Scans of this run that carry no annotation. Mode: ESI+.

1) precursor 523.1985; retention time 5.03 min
117.0663 ... 25
143.0807 ... 14
201.1215 ... 23
283.1224 ... 9
343.1410 ... 10
403.1594 ... 31
463.1788 ... 83
464.1820 ... 17
521.3164 ... 11
523.1984 ... 100

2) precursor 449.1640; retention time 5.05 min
193.1128 ... 1
227.1177 ... 1
233.0707 ... 2
241.1367 ... 2
259.1469 ... 1
333.0830 ... 19
334.0885 ... 3
447.2173 ... 2
447.2614 ... 2
449.1635 ... 100

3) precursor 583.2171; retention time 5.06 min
143.0802 ... 20
201.1202 ... 31
283.1219 ... 7
343.1403 ... 13
403.1589 ... 25
463.1784 ... 42
464.1818 ... 12
523.1980 ... 69
524.2028 ... 23
583.2172 ... 100

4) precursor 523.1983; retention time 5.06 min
117.0667 ... 16
143.0803 ... 14
201.1194 ... 22
343.1418 ... 13
403.1584 ... 47
463.1783 ... 93
464.1835 ... 21
521.2979 ... 22
521.3261 ... 25
523.1993 ... 100

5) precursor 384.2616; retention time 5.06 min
79.0533 ... 7
85.0261 ... 82
93.0666 ... 13
107.0839 ... 13
121.0970 ... 11
144.0975 ... 24
145.0435 ... 11
149.0523 ... 7
163.1430 ... 16
384.2622 ... 100

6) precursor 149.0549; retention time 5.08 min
77.0367 ... 17
78.0424 ... 3
95.0469 ... 41
105.0313 ... 100
106.0329 ... 6
149.0544 ... 12

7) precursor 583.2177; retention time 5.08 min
143.0811 ... 20
159.1120 ... 7
201.1214 ... 29
343.1419 ... 12
403.1603 ... 18
463.1780 ... 38
464.1819 ... 12
523.1981 ... 69
524.2020 ... 19
583.2171 ... 100

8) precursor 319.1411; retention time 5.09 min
85.0264 ... 3
105.0309 ... 2
105.0669 ... 2
119.0838 ... 3
149.0537 ... 6
150.0595 ... 8
197.0047 ... 4
197.1078 ... 18
215.0166 ... 6
319.1415 ... 100

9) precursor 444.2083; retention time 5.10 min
105.0295 ... 26
145.0462 ... 11
149.0542 ... 100
159.0643 ... 7
163.0699 ... 45
227.1200 ... 9
233.0696 ... 47
234.0751 ... 7
247.1099 ... 7
261.1034 ... 8

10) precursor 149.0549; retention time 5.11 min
77.0364 ... 20
78.0416 ... 3
95.0462 ... 29
96.0493 ... 4
105.0321 ... 100
106.0440 ... 8
149.0553 ... 16

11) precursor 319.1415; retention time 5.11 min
93.0689 ... 3
105.0323 ... 3
107.0828 ... 3
135.1148 ... 3
149.0539 ... 5
150.0593 ... 7
151.0590 ... 7
197.1076 ... 19
215.0181 ... 6
319.1411 ... 100

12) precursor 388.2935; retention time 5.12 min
85.0262 ... 89
86.0296 ... 5
105.0656 ... 5
121.0971 ... 5
135.1134 ... 8
144.0968 ... 14
191.1735 ... 7
209.1828 ... 10
311.2118 ... 32
388.2932 ... 100

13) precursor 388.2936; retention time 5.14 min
85.0261 ... 87
105.0666 ... 5
109.0970 ... 5
135.1140 ... 7
144.0975 ... 19
149.0531 ... 7
191.1740 ... 13
209.1838 ... 9
311.2124 ... 37
388.2930 ... 100

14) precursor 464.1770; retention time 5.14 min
89.0572 ... 3
105.0307 ... 13
149.0187 ... 30
149.0549 ... 100
150.0229 ... 2
150.0580 ... 10
193.0440 ... 2
193.0803 ... 7
233.0710 ... 2
381.0766 ... 2

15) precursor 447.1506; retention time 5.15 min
89.0579 ... 3
105.0301 ... 18
149.0188 ... 32
149.0548 ... 100
150.0225 ... 3
150.0587 ... 10
163.0697 ... 4
193.0785 ... 3
227.1218 ... 3
241.1349 ... 3

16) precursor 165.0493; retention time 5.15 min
65.0384 ... 2
77.0371 ... 5
84.9594 ... 2
95.0462 ... 7
105.0319 ... 19
106.0390 ... 2
111.0401 ... 4
121.0253 ... 100
122.0279 ... 8
165.0498 ... 11

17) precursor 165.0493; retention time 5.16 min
77.0371 ... 4
93.0317 ... 3
95.0462 ... 8
105.0322 ... 28
106.0328 ... 4
111.0402 ... 11
121.0252 ... 100
122.0313 ... 6
137.0085 ... 2
165.0480 ... 12

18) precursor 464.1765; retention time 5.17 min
89.0571 ... 2
105.0302 ... 11
121.0227 ... 2
149.0189 ... 33
149.0549 ... 100
150.0221 ... 2
150.0585 ... 12
193.0428 ... 2
193.0793 ... 8
233.0710 ... 3

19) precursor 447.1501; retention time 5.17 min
105.0305 ... 19
149.0188 ... 26
149.0548 ... 100
150.0582 ... 9
163.0698 ... 19
193.0816 ... 3
229.0608 ... 13
327.1309 ... 11
337.0146 ... 8
393.0727 ... 6

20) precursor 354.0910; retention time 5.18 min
105.0309 ... 51
105.0695 ... 40
121.0240 ... 65
149.0565 ... 51
163.0713 ... 28
197.0075 ... 41
215.0168 ... 41
265.1326 ... 35
351.2014 ... 24
354.0943 ... 100

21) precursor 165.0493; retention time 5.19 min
65.0380 ... 4
77.0370 ... 20
95.0470 ... 34
105.0323 ... 100
106.0348 ... 9
111.0413 ... 13
118.9958 ... 4
121.0251 ... 96
122.0289 ... 7
165.0489 ... 8

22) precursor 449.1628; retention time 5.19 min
105.0304 ... 19
149.0190 ... 20
149.0551 ... 66
150.0589 ... 6
229.0595 ... 25
327.1304 ... 18
337.0103 ... 15
393.0727 ... 8
447.2581 ... 5
449.1642 ... 100

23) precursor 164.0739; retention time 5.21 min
77.0368 ... 17
84.9566 ... 3
95.0458 ... 33
96.0486 ... 3
105.0311 ... 100
106.0392 ... 5
121.0251 ... 8

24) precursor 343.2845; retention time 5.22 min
86.0945 ... 5
105.0300 ... 82
119.0822 ... 4
135.0394 ... 13
149.0560 ... 9
163.0703 ... 71
164.0739 ... 9
183.1680 ... 7
240.2247 ... 100
241.2238 ... 14

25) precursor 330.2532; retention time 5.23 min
84.0807 ... 2
85.0273 ... 3
105.0303 ... 33
106.0341 ... 2
121.0243 ... 21
122.0283 ... 2
149.0546 ... 100
150.0576 ... 7
165.0492 ... 46
166.0519 ... 4

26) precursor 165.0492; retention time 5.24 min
65.0380 ... 6
77.0365 ... 12
93.0299 ... 7
95.0460 ... 20
105.0319 ... 57
106.0330 ... 9
111.0405 ... 22
121.0264 ... 100
122.0300 ... 7
165.0483 ... 13

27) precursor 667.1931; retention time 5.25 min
143.0655 ... 3
227.1345 ... 5
335.1741 ... 7
335.2069 ... 11
337.0931 ... 100
338.0962 ... 21
353.0883 ... 99
354.0911 ... 22
549.2140 ... 5
609.2337 ... 17

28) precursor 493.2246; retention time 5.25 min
105.0289 ... 10
149.0587 ... 10
249.1004 ... 55
250.1078 ... 9
261.1013 ... 11
267.1154 ... 8
285.0558 ... 8
305.1237 ... 18
491.2839 ... 14
493.2243 ... 100

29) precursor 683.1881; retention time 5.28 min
337.0936 ... 16
338.0986 ... 9
353.0887 ... 100
353.1828 ... 5
354.0901 ... 18
354.1838 ... 3
365.1251 ... 10
366.1270 ... 7
367.1073 ... 3
387.1587 ... 7

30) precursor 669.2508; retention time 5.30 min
169.0949 ... 13
227.1345 ... 21
337.0933 ... 20
353.0876 ... 16
489.1931 ... 18
549.2125 ... 32
550.2166 ... 10
609.2321 ... 59
610.2355 ... 22
669.2515 ... 100

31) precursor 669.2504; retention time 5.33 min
169.0954 ... 10
227.1353 ... 25
369.1539 ... 6
429.1736 ... 10
489.1944 ... 17
549.2133 ... 31
550.2161 ... 9
609.2320 ... 56
610.2356 ... 20
669.2506 ... 100

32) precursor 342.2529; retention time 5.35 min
85.0263 ... 100
86.0310 ... 5
105.0305 ... 37
121.0952 ... 4
144.0969 ... 14
163.0696 ... 42
163.1422 ... 14
181.1527 ... 8
283.1801 ... 14
342.2531 ... 40

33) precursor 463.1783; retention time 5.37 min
105.0310 ... 1
149.0549 ... 2
233.0704 ... 5
341.1476 ... 1
347.0995 ... 22
348.1037 ... 3
461.1617 ... 1
461.1924 ... 1
461.2391 ... 2
463.1780 ... 100

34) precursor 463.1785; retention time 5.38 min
149.0542 ... 2
150.0597 ... 1
233.0705 ... 5
243.0755 ... 3
261.0995 ... 1
341.1427 ... 1
347.0988 ... 20
348.0992 ... 3
461.2115 ... 2
463.1785 ... 100

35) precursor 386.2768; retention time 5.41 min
85.0257 ... 43
105.0324 ... 11
105.0669 ... 100
109.0979 ... 10
121.0613 ... 23
144.0965 ... 16
166.0513 ... 9
219.0449 ... 9
313.0883 ... 9
386.2775 ... 69

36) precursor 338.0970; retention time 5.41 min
85.0233 ... 26
93.0673 ... 24
105.0651 ... 24
137.0916 ... 19
171.0032 ... 19
269.1239 ... 20
319.2640 ... 26
336.2090 ... 26
338.0978 ... 100

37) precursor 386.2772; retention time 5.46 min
81.0680 ... 11
83.0835 ... 9
85.0261 ... 7
95.0826 ... 55
109.0976 ... 50
123.1126 ... 15
144.0972 ... 17
165.1581 ... 26
183.1681 ... 31
386.2772 ... 100

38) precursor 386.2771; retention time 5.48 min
81.0677 ... 14
83.0835 ... 9
85.0263 ... 9
95.0827 ... 68
109.0976 ... 55
123.1126 ... 17
144.0975 ... 17
165.1582 ... 30
183.1681 ... 32
386.2769 ... 100

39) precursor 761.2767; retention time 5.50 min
241.1245 ... 3
287.1287 ... 2
299.1288 ... 100
300.1320 ... 19
301.1363 ... 1
457.1473 ... 2
475.1554 ... 67
476.1577 ... 18
477.1607 ... 3
758.2932 ... 1

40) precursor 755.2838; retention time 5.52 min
253.1500 ... 11
299.1288 ... 6
313.1692 ... 6
515.2075 ... 5
575.2288 ... 10
635.2463 ... 18
636.2503 ... 6
695.2649 ... 45
696.2675 ... 18
755.2847 ... 100

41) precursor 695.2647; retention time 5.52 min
253.1503 ... 20
254.1543 ... 6
395.1683 ... 5
455.1901 ... 6
515.2063 ... 8
575.2275 ... 17
576.2283 ... 5
635.2460 ... 45
636.2485 ... 15
695.2654 ... 100

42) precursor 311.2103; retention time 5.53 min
91.0535 ... 11
93.0669 ... 7
95.0833 ... 7
105.0300 ... 48
105.0662 ... 6
119.0464 ... 11
133.0976 ... 8
147.0393 ... 8
149.0551 ... 100
215.0154 ... 7

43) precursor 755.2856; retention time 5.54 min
253.1508 ... 16
313.1692 ... 7
515.2080 ... 6
575.2272 ... 12
635.2464 ... 21
636.2513 ... 9
695.2656 ... 44
696.2700 ... 17
697.2726 ... 5
755.2850 ... 100

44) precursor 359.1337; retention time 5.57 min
83.0481 ... 6
105.0305 ... 100
105.0676 ... 6
131.0805 ... 7
137.0575 ... 6
149.0528 ... 14
163.0703 ... 88
237.1069 ... 7
357.2058 ... 6
359.1341 ... 62

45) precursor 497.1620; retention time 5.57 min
233.0703 ... 16
259.0822 ... 3
261.1006 ... 42
262.1025 ... 5
277.0569 ... 3
285.0527 ... 3
381.0786 ... 11
382.0857 ... 3
495.1725 ... 4
497.1626 ... 100

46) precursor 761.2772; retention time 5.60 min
241.1241 ... 2
299.1288 ... 100
300.1323 ... 21
301.1364 ... 2
457.1436 ... 2
475.1554 ... 64
476.1580 ... 17
477.1604 ... 3
585.2530 ... 1

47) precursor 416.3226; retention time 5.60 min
85.0264 ... 56
121.0972 ... 3
135.1118 ... 4
144.0972 ... 12
149.0537 ... 4
219.2024 ... 4
237.2152 ... 6
339.2435 ... 19
340.2442 ... 4
416.3242 ... 100

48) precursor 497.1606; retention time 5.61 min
105.0304 ... 3
129.0494 ... 4
149.0552 ... 3
233.0680 ... 5
261.1007 ... 43
262.1024 ... 7
277.0604 ... 11
381.0799 ... 3
495.2494 ... 3
497.1618 ... 100

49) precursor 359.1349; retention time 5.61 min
105.0306 ... 24
147.0393 ... 100
148.0419 ... 14
149.0542 ... 28
163.0707 ... 27
164.0710 ... 5
191.0667 ... 6
237.0989 ... 8
243.0924 ... 6
359.1349 ... 38

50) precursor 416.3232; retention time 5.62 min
85.0260 ... 84
86.0304 ... 4
105.0292 ... 5
135.1120 ... 6
144.0973 ... 15
149.0521 ... 4
219.2046 ... 5
237.2139 ... 4
339.2408 ... 23
416.3234 ... 100

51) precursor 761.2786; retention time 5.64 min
299.1289 ... 100
300.1323 ... 19
301.1353 ... 2
379.0992 ... 2
457.1465 ... 2
475.1555 ... 64
476.1589 ... 17
477.1616 ... 4
698.2736 ... 2
758.2906 ... 4

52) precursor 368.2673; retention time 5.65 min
81.0679 ... 8
85.0261 ... 100
95.0825 ... 7
109.0982 ... 8
123.1129 ... 5
133.0967 ... 6
144.0968 ... 19
189.1576 ... 12
207.1684 ... 6
368.2677 ... 71

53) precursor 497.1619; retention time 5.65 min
133.0813 ... 1
157.0790 ... 2
233.0712 ... 8
261.0996 ... 15
262.1027 ... 2
305.0887 ... 2
381.0810 ... 10
382.0858 ... 2
495.2698 ... 1
497.1620 ... 100

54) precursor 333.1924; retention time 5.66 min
95.0460 ... 2
95.0834 ... 4
105.0306 ... 31
106.0354 ... 3
149.0549 ... 100
150.0579 ... 13
197.0054 ... 2
215.0143 ... 3
265.1236 ... 4
333.1935 ... 10

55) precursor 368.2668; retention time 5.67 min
81.0677 ... 6
85.0262 ... 100
86.0290 ... 4
95.0822 ... 6
109.0982 ... 5
123.1131 ... 5
133.0965 ... 5
144.0974 ... 18
189.1570 ... 9
368.2673 ... 54

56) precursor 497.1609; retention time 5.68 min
149.0541 ... 1
157.0780 ... 1
233.0706 ... 25
234.0741 ... 4
261.1011 ... 5
305.0881 ... 2
375.1284 ... 1
381.0813 ... 24
382.0851 ... 5
497.1613 ... 100

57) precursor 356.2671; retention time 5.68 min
85.0266 ... 100
105.0295 ... 69
121.0241 ... 27
144.0970 ... 24
147.0390 ... 44
149.0546 ... 78
179.0643 ... 24
191.0637 ... 39
297.1905 ... 21
356.2672 ... 68

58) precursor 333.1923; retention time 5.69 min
91.0512 ... 2
97.0980 ... 2
105.0303 ... 35
106.0340 ... 3
125.0938 ... 4
149.0547 ... 100
150.0590 ... 10
197.0063 ... 2
215.0150 ... 2
333.1924 ... 7

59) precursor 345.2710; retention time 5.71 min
85.0260 ... 100
86.0293 ... 6
105.0300 ... 7
133.0236 ... 3
144.0973 ... 13
149.0551 ... 5
163.0695 ... 6
183.1678 ... 7
285.1953 ... 16
345.2707 ... 10

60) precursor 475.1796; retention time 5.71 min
105.0302 ... 26
149.0181 ... 13
149.0547 ... 100
150.0587 ... 13
163.0696 ... 34
193.0781 ... 8
257.0892 ... 9
355.1566 ... 9
361.1160 ... 6
415.1722 ... 8

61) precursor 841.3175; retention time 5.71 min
279.1656 ... 4
339.1850 ... 7
601.2433 ... 3
661.2605 ... 5
721.2806 ... 13
722.2812 ... 5
781.2985 ... 31
782.3016 ... 15
783.3026 ... 4
841.3176 ... 100

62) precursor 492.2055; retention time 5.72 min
105.0305 ... 32
129.0475 ... 10
149.0183 ... 19
149.0547 ... 100
150.0576 ... 8
163.0698 ... 40
193.0776 ... 10
233.0689 ... 30
277.0579 ... 25
381.0802 ... 33

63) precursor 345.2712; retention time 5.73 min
85.0261 ... 100
86.0301 ... 6
95.0827 ... 3
105.0298 ... 13
144.0973 ... 14
149.0556 ... 3
163.0695 ... 9
183.1681 ... 6
285.1970 ... 14
345.2723 ... 9

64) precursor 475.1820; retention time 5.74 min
105.0298 ... 61
149.0178 ... 31
149.0547 ... 89
163.0703 ... 100
257.0896 ... 26
261.1001 ... 13
262.1034 ... 14
355.1540 ... 23
415.1714 ... 23
475.1885 ... 28

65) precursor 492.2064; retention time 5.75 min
105.0296 ... 50
129.0468 ... 17
149.0174 ... 46
149.0546 ... 59
163.0690 ... 100
233.0690 ... 12
261.1004 ... 11
277.0579 ... 41
375.1279 ... 25
381.0826 ... 13

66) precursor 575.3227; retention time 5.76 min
125.0921 ... 19
189.1060 ... 25
227.1189 ... 36
245.1288 ... 18
261.0999 ... 78
337.0924 ... 100
338.0948 ... 23
365.1223 ... 20
369.2147 ... 17
387.2230 ... 21

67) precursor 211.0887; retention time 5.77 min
77.0373 ... 7
95.0466 ... 10
95.0839 ... 2
105.0302 ... 100
106.0352 ... 7
149.0537 ... 47
150.0580 ... 5

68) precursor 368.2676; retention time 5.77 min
85.0266 ... 11
134.9793 ... 20
144.0971 ... 3
152.9896 ... 76
153.9935 ... 3
162.9736 ... 43
180.9830 ... 100
181.9878 ... 5
198.9931 ... 17
368.2669 ... 10

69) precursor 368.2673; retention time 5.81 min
85.0257 ... 62
95.0824 ... 10
105.0319 ... 8
134.9796 ... 15
144.0972 ... 15
152.9892 ... 90
162.9733 ... 50
180.9836 ... 100
198.9949 ... 17
368.2662 ... 39

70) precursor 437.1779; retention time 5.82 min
105.0274 ... 3
149.0548 ... 8
163.0690 ... 3
225.0475 ... 5
297.2295 ... 8
303.1089 ... 4
369.1823 ... 6
417.3264 ... 5
435.2568 ... 13
437.1786 ... 100

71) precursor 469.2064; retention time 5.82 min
149.0538 ... 32
184.0665 ... 100
233.0703 ... 21
259.1245 ... 91
260.1264 ... 25
261.0999 ... 78
262.1008 ... 10
277.1332 ... 17
303.1478 ... 50
304.1558 ... 12

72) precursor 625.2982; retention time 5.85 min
211.0872 ... 3
393.9562 ... 3
437.1992 ... 9
475.9766 ... 3
477.9722 ... 4
539.9869 ... 12
557.9990 ... 3
622.0074 ... 100
623.0109 ... 26
625.2980 ... 32

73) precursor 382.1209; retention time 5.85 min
105.0658 ... 19
148.9941 ... 33
152.9910 ... 19
176.9890 ... 26
194.9993 ... 71
229.0648 ... 17
259.0874 ... 19
351.1684 ... 20
382.1189 ... 100

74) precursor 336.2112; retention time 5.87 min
95.0831 ... 30
105.0307 ... 56
135.1135 ... 18
149.0529 ... 50
150.0577 ... 19
195.0943 ... 17
215.0166 ... 25
247.0796 ... 29
294.2314 ... 73
336.2096 ... 100

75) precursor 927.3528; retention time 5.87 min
305.1804 ... 2
365.1993 ... 3
425.2173 ... 2
747.2952 ... 4
807.3146 ... 8
808.3172 ... 3
867.3326 ... 23
868.3368 ... 12
869.3410 ... 3
927.3516 ... 100

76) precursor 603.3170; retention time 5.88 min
125.0920 ... 40
171.0958 ... 23
189.1059 ... 61
227.1200 ... 100
261.1020 ... 22
277.2060 ... 26
365.1228 ... 58
397.2086 ... 63
415.2193 ... 66
567.2968 ... 23

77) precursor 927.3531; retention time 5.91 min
365.1986 ... 3
425.2185 ... 3
663.3912 ... 2
747.2980 ... 3
807.3128 ... 9
808.3122 ... 4
867.3331 ... 25
868.3358 ... 12
869.3390 ... 4
927.3522 ... 100

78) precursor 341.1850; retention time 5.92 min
105.0305 ... 100
105.0677 ... 6
125.0912 ... 4
133.0975 ... 5
149.0540 ... 5
163.0712 ... 80
164.0742 ... 7
269.1294 ... 6
285.1265 ... 9
341.1839 ... 50

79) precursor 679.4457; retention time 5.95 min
199.1418 ... 1
335.2153 ... 2
337.0957 ... 10
338.1002 ... 2
363.1087 ... 4
365.1279 ... 21
366.1305 ... 6
367.1997 ... 7
677.4300 ... 2
679.4429 ... 100

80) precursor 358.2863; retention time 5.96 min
85.0265 ... 35
105.0315 ... 70
121.0259 ... 100
133.0619 ... 10
149.0565 ... 10
163.0712 ... 94
164.0744 ... 16
179.0664 ... 60
299.2125 ... 11
358.2878 ... 26

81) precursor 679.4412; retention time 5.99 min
337.0953 ... 54
338.0977 ... 14
363.1100 ... 9
365.1255 ... 94
365.1831 ... 5
365.2200 ... 5
366.1296 ... 22
367.1966 ... 15
677.4299 ... 5
679.4414 ... 100

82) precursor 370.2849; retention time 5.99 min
85.0267 ... 100
86.0294 ... 8
105.0304 ... 18
105.0665 ... 8
135.1160 ... 8
149.0554 ... 79
191.1768 ... 9
197.0086 ... 8
311.2140 ... 15
370.2851 ... 50

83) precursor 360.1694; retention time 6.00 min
85.0270 ... 19
105.0301 ... 100
111.0396 ... 8
121.0243 ... 89
121.0612 ... 12
131.0817 ... 9
149.0551 ... 68
150.0576 ... 12
163.0704 ... 85
179.0650 ... 73

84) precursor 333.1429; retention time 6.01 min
105.0306 ... 28
106.0339 ... 2
149.0551 ... 100
150.0586 ... 11
178.9964 ... 1
197.0061 ... 2
215.0160 ... 4

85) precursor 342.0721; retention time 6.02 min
105.0307 ... 100
106.0332 ... 9
149.0554 ... 58
150.9792 ... 18
163.0695 ... 14
168.9904 ... 8
195.0037 ... 11
212.9785 ... 19
238.9917 ... 19
283.0179 ... 25

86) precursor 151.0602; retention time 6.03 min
77.0372 ... 24
78.0404 ... 3
95.0467 ... 32
96.0500 ... 4
105.0321 ... 100
106.0351 ... 16
149.0553 ... 17

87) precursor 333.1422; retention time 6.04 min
105.0306 ... 29
106.0339 ... 2
149.0552 ... 100
150.0586 ... 11
178.9963 ... 1
197.0063 ... 2
215.0160 ... 3

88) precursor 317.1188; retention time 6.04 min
77.0373 ... 1
95.0467 ... 1
105.0306 ... 48
106.0341 ... 4
149.0554 ... 100
150.0585 ... 13
151.0605 ... 1

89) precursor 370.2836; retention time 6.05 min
85.0262 ... 100
86.0298 ... 5
105.0304 ... 11
121.0976 ... 5
135.1127 ... 6
144.0974 ... 18
149.0548 ... 45
191.1728 ... 6
311.2118 ... 14
370.2837 ... 57

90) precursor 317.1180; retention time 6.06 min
95.0463 ... 1
105.0304 ... 43
106.0338 ... 3
149.0551 ... 100
150.0583 ... 12
151.0603 ... 1

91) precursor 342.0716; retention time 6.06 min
105.0306 ... 100
149.0549 ... 63
150.0587 ... 8
150.9791 ... 16
163.0699 ... 17
168.9884 ... 9
195.0037 ... 11
212.9774 ... 16
238.9930 ... 23
283.0176 ... 22

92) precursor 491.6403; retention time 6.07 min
105.0304 ... 38
149.0551 ... 61
215.0154 ... 11
285.0556 ... 9
334.0859 ... 100
335.0888 ... 12
371.0683 ... 13
389.0783 ... 9
475.0917 ... 28
476.0954 ... 8

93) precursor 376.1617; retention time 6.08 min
105.0302 ... 21
106.0337 ... 2
149.0545 ... 100
150.0580 ... 10

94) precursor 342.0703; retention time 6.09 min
105.0301 ... 100
149.0549 ... 59
150.0577 ... 7
150.9791 ... 16
163.0698 ... 21
168.9890 ... 6
195.0040 ... 8
212.9762 ... 14
238.9921 ... 15
283.0161 ... 18

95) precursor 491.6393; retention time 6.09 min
105.0301 ... 40
149.0545 ... 63
215.0152 ... 11
285.0539 ... 10
334.0848 ... 100
335.0879 ... 12
371.0679 ... 13
389.0764 ... 9
475.0899 ... 28
476.0928 ... 8

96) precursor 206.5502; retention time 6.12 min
77.0366 ... 17
95.0459 ... 14
105.0311 ... 100
116.9975 ... 8
150.9785 ... 7
160.9850 ... 17
178.9949 ... 52
197.0043 ... 82
198.0129 ... 6

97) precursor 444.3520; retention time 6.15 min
85.0260 ... 48
109.0978 ... 6
121.0973 ... 4
144.0977 ... 11
149.0548 ... 20
159.0752 ... 4
215.0148 ... 8
367.2702 ... 18
441.3253 ... 6
444.3524 ... 100

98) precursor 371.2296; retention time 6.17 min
85.0257 ... 18
97.0979 ... 40
105.0309 ... 34
107.0828 ... 27
125.0921 ... 47
149.0544 ... 100
189.1036 ... 29
245.0584 ... 32
263.0702 ... 27
371.2264 ... 22

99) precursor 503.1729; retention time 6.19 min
99.0413 ... 3
105.0298 ... 12
149.0545 ... 100
150.0578 ... 11
151.0609 ... 1
193.0785 ... 6
282.0731 ... 1
337.1163 ... 3

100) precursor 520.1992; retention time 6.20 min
99.0406 ... 3
105.0300 ... 11
149.0543 ... 100
150.0578 ... 10
184.0660 ... 5
193.0787 ... 8
271.0632 ... 2
333.0827 ... 2
337.1160 ... 4
338.1208 ... 1

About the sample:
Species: Homo sapiens
Acquired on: maXis
Preparation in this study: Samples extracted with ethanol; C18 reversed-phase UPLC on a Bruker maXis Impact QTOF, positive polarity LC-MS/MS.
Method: C18 RP-UPLC maXis Impact positive mode
Material: feces
Clinical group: healthy late preterm infant
MassIVE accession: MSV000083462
